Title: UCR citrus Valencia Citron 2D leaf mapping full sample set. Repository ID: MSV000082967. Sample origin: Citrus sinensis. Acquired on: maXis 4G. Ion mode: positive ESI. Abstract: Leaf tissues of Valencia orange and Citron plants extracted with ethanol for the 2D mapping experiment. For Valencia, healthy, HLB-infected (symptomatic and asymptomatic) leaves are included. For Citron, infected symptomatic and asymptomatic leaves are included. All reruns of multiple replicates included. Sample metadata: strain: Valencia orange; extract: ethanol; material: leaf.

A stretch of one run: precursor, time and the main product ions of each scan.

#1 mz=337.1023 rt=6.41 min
[123.0764, 9%];[141.9883, 6%];[149.0391, 5%];[149.0614, 9%];[190.9984, 11%];[191.9049, 10%];[235.0277, 8%];[245.9853, 10%];[254.9268, 11%];[262.8898, 7%];[271.9237, 8%];[274.9320, 8%];[279.1277, 7%];[281.1318, 9%];[285.0586, 8%];[287.9695, 9%];[302.3009, 6%];[306.6852, 6%];[306.8250, 9%];[311.8967, 9%];[312.9179, 9%];[314.1808, 8%];[327.8746, 7%];[333.1844, 7%];[335.2167, 8%];[337.1031, 100%].

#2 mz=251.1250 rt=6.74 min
[132.9849, 10%];[133.0956, 9%];[148.0586, 6%];[159.9687, 12%];[186.0132, 14%];[191.0300, 7%];[204.0137, 12%];[205.0476, 11%];[207.0031, 7%];[207.0476, 11%];[209.0739, 11%];[213.1533, 10%];[215.0467, 8%];[220.0219, 5%];[221.0815, 5%];[226.9617, 12%];[227.9933, 12%];[231.9274, 12%];[237.1122, 6%];[245.1014, 9%];[246.9302, 13%];[251.1250, 100%].

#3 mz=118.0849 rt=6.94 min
[76.9273, 14%];[98.0156, 11%];[118.0836, 100%].

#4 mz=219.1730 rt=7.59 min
[123.0826, 6%];[124.0334, 7%];[129.1028, 7%];[138.9697, 10%];[144.0685, 7%];[144.9911, 7%];[154.0534, 10%];[157.1163, 5%];[163.1096, 14%];[180.0261, 6%];[188.1030, 6%];[192.9982, 6%];[197.0049, 5%];[198.7664, 8%];[198.9337, 6%];[208.1320, 9%];[216.0146, 6%];[219.1748, 100%].

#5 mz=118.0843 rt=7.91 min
[76.9297, 11%];[94.9401, 16%];[112.9765, 11%];[113.9608, 7%];[118.0843, 100%].

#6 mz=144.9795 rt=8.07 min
[84.9553, 13%];[103.0517, 11%];[104.0467, 10%];[121.9627, 100%];[131.9560, 7%];[144.9810, 48%].

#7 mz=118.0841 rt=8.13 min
[75.9417, 4%];[76.9312, 14%];[90.8970, 9%];[118.0835, 100%].

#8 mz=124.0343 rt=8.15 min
[90.9531, 12%];[104.8876, 23%];[105.9317, 24%];[124.0350, 100%].

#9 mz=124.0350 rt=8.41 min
[82.9288, 100%];[113.9613, 86%].

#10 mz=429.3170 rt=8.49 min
[213.1111, 9%];[226.9836, 3%];[250.9459, 6%];[288.9231, 6%];[304.8830, 8%];[343.9012, 7%];[361.1122, 3%];[363.0339, 6%];[383.0741, 6%];[388.8783, 5%];[411.1173, 7%];[424.0275, 9%];[429.3160, 100%].

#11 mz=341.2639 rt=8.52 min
[98.9735, 4%];[149.0948, 5%];[164.0791, 6%];[164.9972, 8%];[221.0726, 8%];[236.9028, 4%];[244.0567, 9%];[245.0267, 6%];[250.9308, 4%];[268.9391, 10%];[278.0108, 8%];[281.1005, 6%];[281.1431, 7%];[290.9178, 5%];[293.0853, 8%];[293.2129, 4%];[309.1461, 8%];[314.3283, 4%];[315.0019, 6%];[315.9288, 9%];[318.1707, 4%];[319.2219, 6%];[319.2751, 8%];[341.2644, 100%].

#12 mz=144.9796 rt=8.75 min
[84.9538, 9%];[85.0398, 8%];[121.9624, 42%];[123.9628, 8%];[127.9715, 5%];[131.9581, 19%];[142.0407, 10%];[144.9824, 100%].

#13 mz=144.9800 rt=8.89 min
[85.9603, 6%];[102.0608, 7%];[121.9648, 100%];[125.9507, 6%];[131.9577, 32%];[133.9563, 7%];[144.9838, 47%].

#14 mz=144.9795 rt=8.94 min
[84.9584, 8%];[85.0333, 7%];[117.9585, 5%];[121.9640, 100%];[123.9640, 5%];[125.9619, 5%];[131.9597, 11%];[144.9785, 72%].

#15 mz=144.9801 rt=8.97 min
[84.9570, 19%];[121.9640, 100%];[123.9404, 5%];[131.9581, 26%];[133.9593, 8%];[144.9774, 20%].

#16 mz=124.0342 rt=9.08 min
[123.4316, 5%];[123.9636, 17%];[124.0279, 17%];[124.0842, 100%].

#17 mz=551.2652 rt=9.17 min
[101.0667, 2%];[282.9058, 2%];[337.1072, 2%];[342.1418, 2%];[362.1622, 2%];[363.1624, 2%];[373.1554, 2%];[404.1687, 2%];[415.1871, 2%];[417.2029, 2%];[419.2049, 2%];[422.2371, 2%];[445.1998, 2%];[449.2146, 5%];[460.2190, 2%];[461.0044, 2%];[462.2500, 2%];[463.2103, 3%];[473.1203, 2%];[513.5062, 2%];[523.2654, 3%];[530.9742, 2%];[533.2443, 3%];[533.2796, 2%];[534.2542, 2%];[549.2479, 14%];[549.4115, 2%];[551.2626, 100%].

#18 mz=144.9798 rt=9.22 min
[102.9730, 5%];[117.0445, 7%];[121.9639, 100%];[123.9624, 18%];[131.9621, 16%];[132.9589, 4%];[133.9566, 4%];[144.9804, 37%].

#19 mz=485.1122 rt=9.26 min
[300.7810, 7%];[328.0735, 8%];[374.9325, 5%];[375.1717, 9%];[421.9431, 5%];[436.2428, 6%];[462.0215, 7%];[485.1154, 100%].

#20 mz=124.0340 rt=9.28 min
[115.9686, 21%];[121.0132, 30%];[124.0356, 100%].

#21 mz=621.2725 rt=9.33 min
[125.0583, 10%];[209.0779, 7%];[228.9010, 8%];[324.1559, 13%];[369.9140, 7%];[401.1429, 6%];[403.1849, 6%];[404.1587, 6%];[416.1630, 11%];[420.2223, 8%];[433.1969, 15%];[446.1938, 8%];[447.2048, 6%];[447.2375, 7%];[461.2009, 15%];[464.2241, 8%];[464.5042, 6%];[475.2215, 15%];[476.2171, 9%];[492.2469, 7%];[494.2520, 10%];[501.2295, 10%];[519.2827, 7%];[520.1812, 6%];[521.2479, 16%];[522.2532, 8%];[547.2437, 19%];[621.2711, 100%].

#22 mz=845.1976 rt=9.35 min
[181.1014, 7%];[227.1306, 5%];[231.9052, 5%];[261.0127, 5%];[337.0342, 5%];[353.0403, 5%];[390.8998, 5%];[402.2346, 7%];[408.0253, 7%];[413.1035, 6%];[415.1222, 5%];[416.1145, 6%];[427.9654, 6%];[429.2980, 7%];[433.0906, 100%];[434.0759, 7%];[435.0875, 56%];[436.0832, 7%];[451.0537, 10%];[451.1065, 16%];[452.9394, 5%];[454.1217, 7%];[535.0059, 7%];[670.9444, 6%];[672.0184, 6%];[683.8608, 6%];[791.3112, 5%];[798.1826, 7%].

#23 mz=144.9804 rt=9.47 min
[84.9558, 6%];[121.9402, 9%];[121.9632, 100%];[123.9636, 3%];[126.9667, 4%];[131.9584, 31%];[132.9544, 6%];[144.9780, 62%].

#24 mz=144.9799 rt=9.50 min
[85.0560, 5%];[102.9693, 3%];[121.9623, 100%];[122.9695, 3%];[131.9624, 16%];[134.9621, 3%];[144.9798, 23%].

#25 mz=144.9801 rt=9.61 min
[84.9564, 8%];[90.0357, 6%];[116.9728, 2%];[121.9636, 100%];[123.9600, 11%];[131.9609, 9%];[133.9571, 4%];[144.9818, 22%].

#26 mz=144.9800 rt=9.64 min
[85.0244, 8%];[121.9639, 100%];[123.9586, 8%];[125.9666, 6%];[131.9428, 8%];[131.9587, 12%];[144.9831, 51%].

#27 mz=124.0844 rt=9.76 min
[115.9655, 7%];[124.0854, 100%].

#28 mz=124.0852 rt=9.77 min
[83.0600, 9%];[105.9927, 7%];[124.0848, 100%].

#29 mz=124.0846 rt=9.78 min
[82.9294, 5%];[124.0851, 100%].

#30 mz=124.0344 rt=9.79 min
[100.0475, 14%];[107.0590, 14%];[112.0034, 12%];[121.9518, 10%];[124.0350, 100%].

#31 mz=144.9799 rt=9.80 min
[121.9627, 100%];[122.9685, 5%];[123.9623, 14%];[131.9550, 9%];[131.9716, 6%];[133.9313, 7%];[144.9795, 16%].

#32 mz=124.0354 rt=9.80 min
[110.9288, 23%];[117.9451, 12%];[124.0334, 100%].

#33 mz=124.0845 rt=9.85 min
[94.8988, 10%];[100.9361, 6%];[119.9725, 6%];[124.0842, 100%].

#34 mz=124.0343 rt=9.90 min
[83.0629, 35%];[96.0812, 23%];[107.0573, 70%];[119.0277, 25%];[124.0341, 100%].

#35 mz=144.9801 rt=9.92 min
[121.9635, 100%];[123.9643, 6%];[131.9556, 15%];[133.9562, 3%];[144.9788, 45%].

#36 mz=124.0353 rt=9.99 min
[116.9718, 42%];[124.0370, 100%].

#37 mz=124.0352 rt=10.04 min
[115.9694, 47%];[124.0327, 100%].

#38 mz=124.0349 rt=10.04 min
[102.9396, 15%];[124.0350, 100%].

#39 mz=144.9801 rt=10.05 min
[121.9634, 100%];[123.9602, 11%];[131.9585, 13%];[144.9821, 30%].

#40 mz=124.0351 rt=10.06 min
[107.0576, 17%];[124.0341, 100%].

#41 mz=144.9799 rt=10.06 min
[121.9649, 100%];[131.9384, 15%];[131.9606, 24%];[133.9518, 6%];[140.9923, 5%];[144.9836, 13%].

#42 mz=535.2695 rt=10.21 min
[193.0855, 2%];[196.1144, 2%];[225.0263, 2%];[296.7877, 2%];[353.1765, 2%];[361.1376, 2%];[390.1639, 2%];[403.1678, 2%];[404.1967, 3%];[405.2064, 2%];[406.2097, 3%];[418.2099, 2%];[419.2214, 4%];[420.2166, 4%];[421.2165, 2%];[433.2067, 8%];[434.2469, 7%];[435.2387, 4%];[436.2639, 3%];[447.2144, 9%];[450.9690, 2%];[455.2843, 2%];[477.2164, 3%];[491.1876, 2%];[507.2729, 10%];[508.2778, 5%];[518.2517, 2%];[535.2692, 100%].

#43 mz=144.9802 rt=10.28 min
[84.9572, 5%];[85.0398, 4%];[86.0415, 4%];[116.9573, 3%];[118.9615, 3%];[121.9127, 5%];[121.9637, 100%];[123.9609, 12%];[123.9766, 9%];[131.9580, 23%];[133.9840, 5%];[134.9637, 4%];[144.9796, 73%].

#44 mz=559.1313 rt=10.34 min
[80.9478, 2%];[211.0236, 2%];[269.9911, 3%];[280.2636, 3%];[285.0300, 2%];[297.0753, 2%];[326.2552, 3%];[356.0727, 3%];[358.0567, 2%];[364.9799, 2%];[371.0968, 4%];[372.0180, 2%];[372.1128, 2%];[374.0905, 3%];[386.9827, 2%];[394.1420, 2%];[405.0325, 2%];[464.9117, 2%];[476.2074, 3%];[511.8768, 3%];[515.8353, 3%];[529.4103, 2%];[533.0873, 4%];[535.9806, 2%];[540.1159, 2%];[555.4179, 3%];[557.3654, 2%];[559.1332, 100%].

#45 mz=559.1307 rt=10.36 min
[162.9016, 3%];[222.8660, 4%];[222.8868, 3%];[223.0630, 4%];[256.9299, 4%];[268.0176, 3%];[269.9957, 2%];[299.1058, 2%];[301.1790, 2%];[312.9383, 3%];[327.2155, 3%];[357.0611, 3%];[372.1012, 4%];[373.1014, 4%];[380.2932, 4%];[417.1891, 3%];[425.8028, 3%];[434.1028, 3%];[438.2187, 3%];[454.4037, 4%];[472.0298, 4%];[488.0980, 2%];[498.5048, 3%];[499.9161, 3%];[556.1736, 4%];[556.5558, 3%];[556.9022, 4%];[559.1312, 100%].

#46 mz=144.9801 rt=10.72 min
[85.0309, 5%];[121.9635, 100%];[123.9636, 4%];[125.9687, 5%];[131.9578, 41%];[144.9781, 30%].

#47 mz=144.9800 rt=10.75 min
[103.9624, 5%];[121.9637, 100%];[122.9754, 8%];[123.9619, 5%];[125.1147, 2%];[131.9570, 31%];[134.9683, 3%];[144.9805, 28%].

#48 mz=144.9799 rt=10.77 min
[85.1002, 4%];[109.0623, 3%];[121.9318, 4%];[121.9642, 100%];[123.9607, 9%];[131.9574, 16%];[144.9798, 50%].

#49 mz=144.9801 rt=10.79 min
[85.0393, 3%];[121.9636, 100%];[122.9815, 2%];[123.9643, 7%];[131.9587, 12%];[133.9529, 3%];[144.9783, 52%].

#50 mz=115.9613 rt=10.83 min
[74.9397, 8%];[91.9982, 6%];[92.9469, 23%];[115.9617, 100%].

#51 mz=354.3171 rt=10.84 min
[77.0050, 13%];[95.0113, 8%];[97.0051, 16%];[99.0706, 18%];[117.0701, 8%];[121.0639, 12%];[129.0752, 13%];[131.0818, 8%];[141.0498, 8%];[147.0842, 10%];[155.0679, 16%];[157.0954, 11%];[173.9858, 6%];[178.0207, 17%];[191.9965, 11%];[199.1425, 7%];[262.0749, 13%];[279.1040, 10%];[287.1110, 11%];[313.2914, 31%];[314.2984, 9%];[325.1910, 9%];[331.3023, 66%];[332.3011, 56%];[339.9326, 10%];[348.2460, 15%];[351.2967, 8%];[354.3143, 100%].
